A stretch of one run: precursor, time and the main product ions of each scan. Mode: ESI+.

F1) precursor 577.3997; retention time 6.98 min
(157.099,43), (267.163,32), (285.170,32), (303.181,48), (337.106,33), (365.134,47), (397.346,999), (398.348,341), (399.353,63), (415.355,151), (416.358,37), (495.374,43), (575.415,268)

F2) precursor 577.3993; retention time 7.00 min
(105.065,82), (129.070,75), (135.117,108), (175.117,75), (191.103,79), (195.120,79), (199.131,92), (207.136,72), (231.097,72), (271.153,79), (274.213,79), (275.164,75), (365.132,79), (366.141,79), (367.204,92), (384.384,72), (386.238,75), (397.344,999), (398.350,246), (399.352,115), (415.355,239), (495.376,115), (509.290,79), (513.376,108), (544.363,88), (568.875,75), (574.389,82), (575.412,802)

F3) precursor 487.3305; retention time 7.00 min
(121.102,333), (127.074,184), (149.095,170), (150.138,184), (153.088,291), (157.106,170), (173.094,220), (185.148,184), (189.165,305), (199.116,191), (199.149,220), (211.155,177), (221.116,177), (225.176,184), (229.133,206), (259.153,312), (285.179,191), (340.271,198), (381.338,184), (429.189,191), (449.338,177), (461.759,198), (467.381,418), (468.381,213), (469.328,999), (470.338,461), (471.266,269), (485.322,560)

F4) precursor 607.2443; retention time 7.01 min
(105.033,236), (120.091,37), (147.082,34), (148.077,36), (151.072,40), (159.116,34), (163.075,999), (164.077,161), (221.115,137), (230.167,34), (239.120,70), (241.157,48), (337.117,41), (365.135,73), (367.143,40), (393.353,47), (419.326,36), (427.170,146), (427.359,61), (445.362,221), (446.368,63), (529.250,39), (534.734,41), (585.323,34), (591.404,54), (605.362,43), (605.430,44), (605.445,52)

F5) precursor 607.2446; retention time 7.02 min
(105.033,226), (163.075,999), (164.077,126), (221.115,135), (366.138,43), (427.173,57), (445.365,190), (446.374,35), (509.399,40), (526.437,42), (605.396,44)

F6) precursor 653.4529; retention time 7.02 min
(133.084,67), (143.066,55), (177.109,73), (221.139,46), (235.144,51), (239.240,67), (289.152,66), (311.261,60), (311.292,89), (318.203,46), (332.171,48), (337.104,999), (338.106,151), (339.110,51), (340.216,53), (352.227,46), (355.878,60), (357.230,50), (365.132,213), (366.139,117), (374.228,55), (387.231,55), (433.310,60), (483.370,73), (484.361,55), (650.443,73), (651.412,58), (653.463,666)

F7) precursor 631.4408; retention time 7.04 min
(261.110,272), (262.113,35), (287.090,61), (337.101,104), (409.124,225), (410.130,69), (507.198,139), (508.203,63), (622.933,41), (623.428,33), (628.388,33), (629.234,999), (631.446,157)

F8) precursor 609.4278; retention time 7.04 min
(105.032,91), (133.085,63), (147.115,49), (161.129,59), (163.076,553), (164.079,106), (177.114,67), (197.125,45), (221.115,172), (222.122,53), (369.135,87), (370.132,52), (377.217,52), (395.364,395), (396.369,88), (397.375,61), (445.367,45), (446.356,45), (447.378,42), (509.401,46), (526.426,89), (527.425,78), (531.384,251), (532.376,45), (594.508,46), (600.927,220), (601.419,75), (609.436,999)

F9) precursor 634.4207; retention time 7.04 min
(102.067,208), (133.083,360), (144.074,208), (177.111,304), (184.075,216), (261.107,552), (297.198,216), (310.197,216), (325.196,272), (333.266,224), (337.106,999), (340.293,216), (410.128,328), (444.330,200), (527.294,216), (553.427,224), (600.758,256), (612.436,352), (623.424,352), (624.436,248), (625.417,216), (631.240,871), (631.444,951), (631.954,871), (632.242,504), (632.409,320), (632.454,951), (634.422,400)

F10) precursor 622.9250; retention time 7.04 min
(105.032,182), (149.055,34), (163.075,999), (164.076,130), (208.136,35), (221.116,350), (222.120,49), (311.256,99), (337.102,220), (338.106,74), (365.136,39), (366.136,44), (369.132,241), (370.135,41), (395.372,50), (429.368,94), (447.390,39), (503.255,35), (505.322,47), (589.380,51), (607.253,198), (608.255,117), (614.914,37), (619.369,42), (619.431,35), (619.909,56), (620.409,76), (620.917,40)

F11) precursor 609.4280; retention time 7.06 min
(145.102,79), (147.120,53), (159.117,116), (163.074,544), (221.117,169), (222.121,106), (241.194,53), (267.157,61), (284.253,53), (286.099,55), (293.212,63), (365.134,82), (369.128,96), (370.143,75), (395.367,771), (396.370,240), (411.360,183), (412.360,94), (429.365,80), (447.384,57), (448.397,79), (531.387,177), (579.913,80), (581.384,59), (600.922,130), (601.425,82), (607.373,118), (609.436,999)

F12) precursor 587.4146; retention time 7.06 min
(89.064,118), (105.045,137), (105.071,109), (124.082,142), (125.061,109), (133.085,999), (144.078,109), (155.102,114), (177.113,237), (252.169,118), (256.261,161), (321.125,123), (333.298,161), (337.101,133), (377.215,407), (411.358,246), (471.263,123), (472.791,133), (553.371,147), (571.381,170), (578.915,634), (579.221,208), (579.410,573), (579.926,128), (580.926,114), (581.390,374), (581.894,147), (582.378,123)

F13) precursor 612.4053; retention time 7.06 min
(158.996,138), (175.142,101), (177.108,130), (213.175,116), (262.177,101), (289.154,101), (294.172,108), (301.284,104), (311.259,220), (315.312,104), (325.198,201), (393.357,127), (395.365,999), (396.367,533), (397.385,104), (404.844,104), (411.355,246), (412.360,160), (413.365,101), (437.235,160), (463.251,130), (501.326,108), (531.382,339), (601.777,101), (601.924,186), (609.435,496), (609.935,291), (610.444,578)

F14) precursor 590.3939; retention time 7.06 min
(102.070,61), (125.092,57), (133.084,176), (177.113,66), (191.175,68), (210.122,57), (265.162,99), (303.192,57), (311.249,106), (318.207,61), (329.305,86), (333.184,66), (337.105,108), (338.103,61), (339.714,70), (411.360,269), (427.296,70), (578.905,298), (579.073,66), (579.417,262), (579.916,140), (580.913,59), (581.389,287), (581.892,126), (587.422,999), (587.869,124), (587.925,820), (588.424,529)

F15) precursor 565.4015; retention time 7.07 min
(102.069,147), (133.086,407), (146.092,137), (177.110,309), (223.175,147), (261.108,196), (285.273,367), (287.146,181), (305.206,147), (311.248,269), (326.195,147), (333.196,142), (371.234,220), (373.282,132), (377.216,181), (427.293,162), (443.299,127), (459.292,216), (517.864,142), (526.879,137), (527.325,137), (549.378,142), (556.898,999), (557.404,705), (557.900,240), (558.400,127), (559.379,451), (559.874,162)

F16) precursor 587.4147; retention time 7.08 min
(102.065,76), (109.099,92), (121.069,82), (135.083,79), (149.094,73), (189.107,73), (247.168,76), (251.116,92), (254.134,89), (267.262,73), (285.148,76), (301.090,73), (308.225,85), (309.707,89), (311.294,82), (352.227,89), (393.354,111), (394.297,89), (411.361,126), (441.334,79), (472.303,79), (578.912,256), (579.404,130), (581.389,120), (581.902,92), (585.320,95), (585.388,101), (587.420,999)

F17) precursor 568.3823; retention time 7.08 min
(133.085,109), (135.116,71), (209.115,73), (265.165,82), (276.156,56), (285.276,60), (327.254,51), (329.305,51), (365.128,58), (375.204,60), (377.207,69), (414.247,49), (464.249,53), (529.772,53), (556.897,263), (557.400,296), (557.906,178), (559.379,140), (559.524,51), (559.880,105), (565.411,741), (565.598,54), (565.912,879), (566.416,402), (568.390,999)

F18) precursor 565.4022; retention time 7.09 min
(133.085,181), (138.132,54), (149.134,58), (151.114,63), (181.085,67), (187.065,56), (251.119,78), (254.143,56), (275.166,54), (277.209,56), (293.137,54), (325.198,85), (353.207,54), (414.174,54), (415.284,65), (459.790,54), (460.291,65), (476.291,58), (535.383,56), (556.900,242), (557.400,197), (557.899,99), (559.869,54), (560.396,54), (562.421,67), (563.371,72), (563.775,58), (565.409,999)

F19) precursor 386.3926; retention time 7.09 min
(99.080,89), (109.099,66), (112.129,69), (151.028,79), (154.970,66), (208.104,63), (212.058,63), (236.114,79), (251.258,66), (263.244,66), (285.132,83), (297.099,73), (299.189,63), (303.233,73), (325.203,66), (333.694,69), (338.384,83), (339.385,66), (343.226,69), (350.373,73), (351.408,79), (363.180,112), (365.324,63), (367.303,63), (367.368,73), (368.388,986), (369.392,182), (386.397,999)

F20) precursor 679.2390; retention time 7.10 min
(163.077,43), (257.134,42), (325.211,39), (337.103,477), (338.106,138), (365.135,999), (366.138,182), (367.138,70), (405.445,35), (438.249,30), (481.747,30), (677.450,53), (677.479,33)

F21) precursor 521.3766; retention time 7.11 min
(102.068,111), (133.084,168), (221.138,109), (276.152,53), (285.275,49), (320.168,57), (329.302,86), (334.200,58), (359.235,49), (365.129,57), (371.794,71), (377.209,60), (406.248,88), (406.753,65), (414.766,70), (415.259,58), (417.236,103), (479.344,54), (490.861,75), (512.872,974), (513.032,54), (513.375,999), (513.874,156), (514.377,115), (515.347,493), (515.854,172), (519.329,53), (519.357,72)

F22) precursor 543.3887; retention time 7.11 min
(102.070,137), (124.082,203), (133.087,299), (146.091,137), (209.117,147), (243.156,142), (271.118,203), (283.205,137), (295.709,167), (347.167,188), (374.682,147), (374.774,147), (377.212,198), (501.340,157), (507.343,172), (522.353,147), (523.337,147), (523.776,137), (525.382,198), (527.322,294), (534.885,999), (535.384,522), (536.304,167), (537.361,329), (537.859,259), (540.443,259), (540.904,137), (541.380,162)

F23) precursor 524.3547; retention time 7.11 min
(102.068,66), (117.090,91), (133.085,217), (177.112,79), (199.122,54), (221.136,70), (243.154,55), (285.280,52), (295.685,67), (308.221,63), (329.306,63), (330.737,68), (331.164,59), (333.188,64), (371.786,114), (377.214,74), (415.258,59), (504.850,64), (509.353,55), (512.869,526), (513.373,457), (513.873,193), (515.345,362), (515.849,308), (516.354,123), (521.384,999), (521.886,901), (522.387,346)

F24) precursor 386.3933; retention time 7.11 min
(96.091,66), (107.082,79), (131.006,79), (132.103,73), (152.994,76), (165.088,83), (193.057,69), (197.016,83), (233.151,66), (243.143,86), (247.075,66), (264.274,76), (266.184,83), (290.142,66), (297.082,79), (309.672,76), (312.185,86), (321.129,73), (325.332,69), (339.347,96), (351.396,83), (352.347,69), (355.069,73), (368.387,668), (368.432,66), (369.389,291), (370.394,69), (386.398,999)

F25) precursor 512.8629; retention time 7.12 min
(119.095,88), (124.080,82), (125.134,71), (133.089,136), (134.094,76), (177.114,190), (241.251,133), (243.154,79), (265.157,85), (285.277,232), (317.700,76), (329.289,130), (346.186,79), (349.775,116), (391.165,108), (407.241,139), (414.765,127), (415.270,113), (416.250,79), (417.733,119), (462.298,76), (476.308,76), (485.302,76), (497.389,85), (504.356,144), (504.496,79), (510.335,102), (512.869,999)

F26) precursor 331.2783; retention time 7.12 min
(96.091,37), (98.979,39), (105.033,143), (106.037,47), (123.114,65), (137.132,52), (147.118,32), (149.060,999), (150.061,88), (160.914,34), (211.245,45), (221.224,41), (239.234,99), (257.244,58), (272.251,31), (285.300,50), (300.060,32), (301.242,36), (308.211,37), (308.897,32), (310.204,39), (313.274,275), (314.290,36), (329.163,31)

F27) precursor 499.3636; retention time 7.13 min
(102.068,30), (124.080,37), (133.086,99), (177.111,37), (210.111,29), (221.137,50), (243.149,26), (265.168,35), (271.229,34), (308.225,28), (327.759,27), (349.776,32), (377.210,32), (384.231,40), (392.749,54), (393.253,47), (395.224,37), (395.736,30), (482.339,29), (482.848,25), (490.859,749), (491.359,350), (491.860,151), (493.335,248), (493.835,178), (494.339,67), (494.837,37), (499.371,999)

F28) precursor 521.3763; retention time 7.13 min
(107.086,66), (134.097,68), (166.087,59), (177.110,95), (209.115,84), (306.249,57), (308.225,57), (317.700,59), (327.765,75), (406.250,59), (421.236,84), (441.297,59), (450.102,72), (459.179,72), (462.123,61), (476.319,57), (490.848,82), (493.319,57), (493.834,77), (506.333,63), (512.873,525), (513.371,263), (513.865,109), (513.898,113), (515.346,170), (515.846,100), (516.375,61), (521.383,999)

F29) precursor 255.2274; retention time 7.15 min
(95.086,161), (97.063,135), (97.102,135), (101.013,87), (107.084,116), (109.101,187), (111.079,151), (111.118,187), (121.100,251), (122.106,87), (123.116,235), (125.095,222), (129.091,290), (131.002,87), (135.116,658), (139.113,264), (149.134,370), (153.126,184), (154.133,93), (163.075,190), (163.147,380), (167.141,235), (177.163,87), (179.175,116), (181.158,203), (213.075,110), (219.210,831), (237.221,999)

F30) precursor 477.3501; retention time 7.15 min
(111.069,35), (133.085,93), (177.110,87), (199.123,44), (221.137,36), (230.151,46), (232.127,35), (233.071,32), (265.161,46), (285.280,32), (327.758,38), (329.302,36), (334.192,33), (355.207,48), (362.223,47), (370.736,80), (371.228,42), (373.213,47), (373.717,52), (460.330,80), (461.332,69), (468.844,999), (469.346,600), (469.847,232), (470.339,59), (470.840,40), (471.324,343), (471.826,265)

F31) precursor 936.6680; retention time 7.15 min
(113.131,16), (120.091,17), (131.088,19), (133.084,17), (137.062,15), (141.087,15), (153.083,15), (161.093,17), (170.106,15), (210.137,15), (223.152,15), (229.089,18), (235.147,18), (241.061,15), (265.160,26), (274.144,17), (325.203,15), (555.539,17), (567.292,15), (617.391,15), (621.642,17), (634.853,15), (682.165,16), (810.811,16), (919.660,44), (920.668,26), (934.527,17), (936.682,999)

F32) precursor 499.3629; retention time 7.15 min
(101.057,99), (124.009,140), (133.085,167), (195.134,160), (201.107,122), (201.142,110), (234.026,103), (246.141,110), (273.164,103), (295.193,99), (297.236,110), (329.298,99), (371.785,110), (392.751,213), (395.223,118), (410.259,110), (465.366,125), (468.850,114), (469.344,171), (482.387,160), (484.404,118), (490.860,900), (491.358,361), (493.334,543), (493.385,103), (496.418,179), (497.316,148), (499.369,999)

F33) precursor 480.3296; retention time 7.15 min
(102.063,111), (133.086,287), (141.112,82), (210.116,98), (221.139,107), (232.136,107), (276.152,96), (298.169,88), (309.193,96), (362.220,131), (362.720,96), (363.233,86), (370.734,94), (373.213,215), (373.718,113), (374.258,146), (468.843,751), (469.346,999), (469.847,341), (470.347,80), (471.322,945), (471.823,627), (472.332,152), (477.309,107), (477.355,677), (477.858,523), (478.359,222), (480.337,595)

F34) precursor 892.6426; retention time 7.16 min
(133.085,30), (161.119,7), (177.110,16), (179.106,6), (197.227,6), (199.145,7), (205.098,6), (221.136,17), (241.250,12), (293.201,6), (329.308,7), (353.212,7), (355.357,6), (397.247,10), (442.040,6), (581.384,6), (677.411,7), (724.847,6), (843.660,7), (875.549,7), (875.621,45), (876.634,31), (877.637,15), (889.516,10), (889.596,10), (890.492,6), (890.541,9), (892.654,999)

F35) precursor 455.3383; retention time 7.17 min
(119.084,44), (133.086,60), (177.112,83), (199.143,48), (221.144,38), (232.126,49), (233.065,36), (245.225,39), (325.286,170), (326.294,53), (328.258,54), (333.188,41), (340.206,155), (340.709,37), (348.721,93), (349.225,93), (351.194,64), (352.249,49), (377.209,39), (413.284,41), (437.238,38), (438.317,63), (446.831,999), (447.333,615), (447.831,155), (448.336,46), (449.309,732), (449.811,272)

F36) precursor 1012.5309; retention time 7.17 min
(105.030,471), (129.052,547), (133.103,434), (153.073,452), (158.142,471), (175.080,509), (177.092,905), (201.112,697), (237.132,566), (255.158,434), (273.179,792), (280.940,452), (291.010,471), (293.103,452), (302.790,471), (321.289,434), (377.194,754), (389.033,434), (401.212,716), (403.901,528), (411.246,434), (429.128,566), (510.237,528), (601.319,999), (623.303,566), (799.404,660), (995.523,528), (1009.588,697)

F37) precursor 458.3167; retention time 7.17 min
(133.085,67), (134.088,64), (177.112,76), (197.227,107), (210.113,77), (245.221,135), (254.139,74), (298.165,71), (325.288,92), (333.188,92), (340.208,81), (348.722,69), (349.222,81), (351.198,204), (352.251,67), (377.213,89), (395.329,72), (438.322,79), (446.830,401), (447.330,293), (447.833,263), (449.310,999), (449.810,405), (450.312,173), (455.348,156), (455.843,127), (456.347,104), (458.321,385)

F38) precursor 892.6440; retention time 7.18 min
(133.088,26), (136.118,24), (157.101,24), (177.113,46), (211.089,25), (215.141,28), (221.137,30), (238.113,25), (253.184,27), (277.135,26), (309.198,26), (314.071,27), (335.178,25), (383.293,26), (423.316,29), (503.064,26), (543.260,25), (601.016,26), (629.409,26), (629.474,25), (633.506,25), (723.408,25), (820.554,26), (875.634,87), (876.633,49), (889.514,44), (889.561,40), (892.656,999)

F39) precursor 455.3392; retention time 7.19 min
(131.068,117), (133.087,187), (153.127,187), (199.126,105), (245.221,113), (276.149,148), (325.287,295), (326.295,179), (340.709,105), (348.708,109), (351.207,218), (352.261,105), (409.349,124), (410.352,128), (417.339,237), (421.342,117), (436.367,132), (438.321,159), (439.309,128), (439.366,210), (440.363,117), (446.832,999), (447.332,521), (447.836,152), (449.305,653), (449.814,424), (453.319,194), (453.350,206)

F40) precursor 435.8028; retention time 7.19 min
(133.086,81), (147.113,98), (177.111,91), (203.146,78), (210.115,112), (221.137,199), (265.165,89), (285.272,89), (318.203,187), (329.187,276), (329.687,174), (330.188,108), (353.214,74), (399.269,78), (413.259,76), (416.810,127), (417.334,106), (424.818,473), (425.320,346), (425.824,151), (427.296,999), (427.796,399), (428.296,208), (428.793,136), (433.288,81), (433.335,218), (433.836,168), (435.808,522)

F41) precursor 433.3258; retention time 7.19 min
(133.084,175), (241.114,65), (243.149,68), (254.139,109), (276.153,65), (279.177,70), (318.198,200), (326.708,98), (329.189,158), (330.184,107), (372.783,77), (374.259,72), (377.172,68), (390.218,109), (399.329,72), (413.846,65), (416.303,151), (417.333,88), (418.342,123), (424.820,999), (425.320,270), (425.816,198), (426.325,95), (427.297,945), (427.800,417), (428.298,121), (430.389,84), (431.269,86)

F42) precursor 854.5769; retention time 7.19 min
(99.042,19), (117.088,18), (123.077,19), (133.081,18), (141.113,18), (173.138,23), (178.075,20), (184.078,22), (188.998,19), (205.189,20), (315.178,21), (339.263,20), (401.244,19), (419.245,31), (425.318,22), (448.253,26), (522.744,19), (544.391,23), (563.402,22), (570.099,19), (618.335,19), (688.478,22), (833.603,30), (850.634,97), (851.552,22), (851.632,74), (852.632,37), (854.589,999)

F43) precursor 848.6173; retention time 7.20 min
(112.083,220), (117.071,220), (119.087,238), (125.098,459), (133.087,367), (184.964,229), (205.146,257), (209.083,247), (215.146,220), (221.143,229), (233.169,220), (237.087,247), (251.141,229), (389.252,247), (411.359,357), (414.138,257), (441.252,321), (487.354,229), (525.320,257), (526.419,266), (534.307,229), (606.796,266), (771.319,229), (831.601,999), (832.604,495), (833.607,247), (845.530,247), (846.627,229)

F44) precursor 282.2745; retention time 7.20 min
(95.085,61), (97.061,44), (100.074,55), (109.100,107), (111.082,50), (111.117,98), (114.090,114), (121.102,55), (135.116,47), (149.131,97), (151.153,55), (153.128,76), (163.148,47), (167.145,48), (177.161,76), (181.193,57), (183.184,39), (184.168,52), (191.179,60), (198.180,57), (209.188,43), (226.212,43), (243.229,43), (247.241,312), (248.241,111), (265.250,461), (266.255,71), (282.277,999)

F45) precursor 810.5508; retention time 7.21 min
(127.153,18), (139.111,15), (140.078,17), (149.100,19), (184.068,16), (235.119,15), (237.158,16), (257.154,16), (269.183,15), (375.179,15), (394.218,24), (411.352,16), (427.864,16), (479.343,19), (481.743,16), (482.258,15), (483.348,65), (485.356,17), (570.508,15), (645.466,22), (790.590,21), (806.431,22), (806.609,168), (807.527,32), (807.612,93), (808.570,22), (809.026,28), (810.562,999)

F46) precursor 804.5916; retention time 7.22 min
(133.086,450), (148.062,225), (177.111,657), (183.116,207), (184.070,216), (203.112,207), (213.072,270), (247.024,225), (265.163,243), (285.275,279), (337.102,279), (340.212,243), (353.211,216), (373.332,342), (375.159,207), (433.331,225), (471.340,279), (475.311,243), (485.297,216), (487.217,261), (547.011,261), (627.749,216), (678.338,216), (703.310,243), (787.576,999), (787.671,261), (788.592,387), (801.445,243)

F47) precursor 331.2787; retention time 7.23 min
(99.080,38), (105.033,260), (119.089,36), (123.117,38), (125.132,41), (126.137,36), (137.132,41), (149.060,999), (150.062,128), (151.110,39), (151.146,62), (157.164,31), (161.058,31), (162.094,33), (166.093,31), (203.127,44), (205.052,38), (209.121,33), (221.232,41), (239.238,192), (240.241,33), (257.250,85), (261.257,31), (275.248,39), (309.203,48), (313.273,281), (313.906,33), (314.274,79)

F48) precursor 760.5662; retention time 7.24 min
(92.059,12), (124.082,12), (133.086,30), (159.076,10), (161.116,14), (177.113,23), (185.088,10), (219.128,14), (221.134,19), (223.066,10), (265.160,15), (279.134,20), (285.278,25), (303.285,10), (329.302,23), (331.313,10), (366.134,13), (373.325,10), (441.294,12), (449.300,17), (547.329,12), (611.464,13), (743.552,118), (744.549,58), (745.546,18), (753.904,12), (756.417,12), (760.577,999)

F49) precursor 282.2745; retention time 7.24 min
(97.064,75), (107.086,102), (109.101,81), (111.080,78), (111.118,174), (113.093,81), (114.093,264), (121.102,81), (125.094,120), (128.109,87), (142.121,132), (149.129,102), (151.139,129), (156.138,150), (163.149,105), (165.164,111), (177.166,81), (184.172,78), (198.185,87), (207.176,78), (213.204,120), (226.216,90), (240.231,78), (243.233,102), (247.241,183), (248.243,183), (265.251,183), (282.277,999)

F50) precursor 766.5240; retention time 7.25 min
(120.093,372), (124.080,372), (145.106,389), (153.056,372), (155.084,474), (167.096,372), (172.122,372), (192.952,423), (201.092,406), (221.196,423), (223.161,389), (229.038,406), (249.229,372), (251.160,372), (253.197,423), (349.215,457), (354.223,389), (376.208,423), (389.975,592), (421.244,440), (449.298,847), (450.306,830), (451.310,389), (528.332,626), (582.264,389), (732.764,389), (762.584,999), (763.595,694)

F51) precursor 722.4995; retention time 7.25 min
(119.084,222), (123.081,231), (133.060,222), (172.122,241), (196.132,222), (237.163,222), (266.210,259), (277.148,222), (299.158,250), (301.218,268), (307.261,314), (329.307,278), (365.133,259), (428.811,268), (558.430,296), (564.847,250), (631.313,241), (633.461,314), (689.344,241), (701.526,453), (702.523,250), (718.561,851), (719.436,333), (719.515,333), (719.564,999), (720.430,241), (720.557,268), (720.961,305)

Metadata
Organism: Homo sapiens
Mass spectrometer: maXis
Study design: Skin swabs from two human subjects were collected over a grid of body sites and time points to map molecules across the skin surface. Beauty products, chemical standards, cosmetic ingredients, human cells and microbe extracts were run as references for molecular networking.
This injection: material: skin swab
Title: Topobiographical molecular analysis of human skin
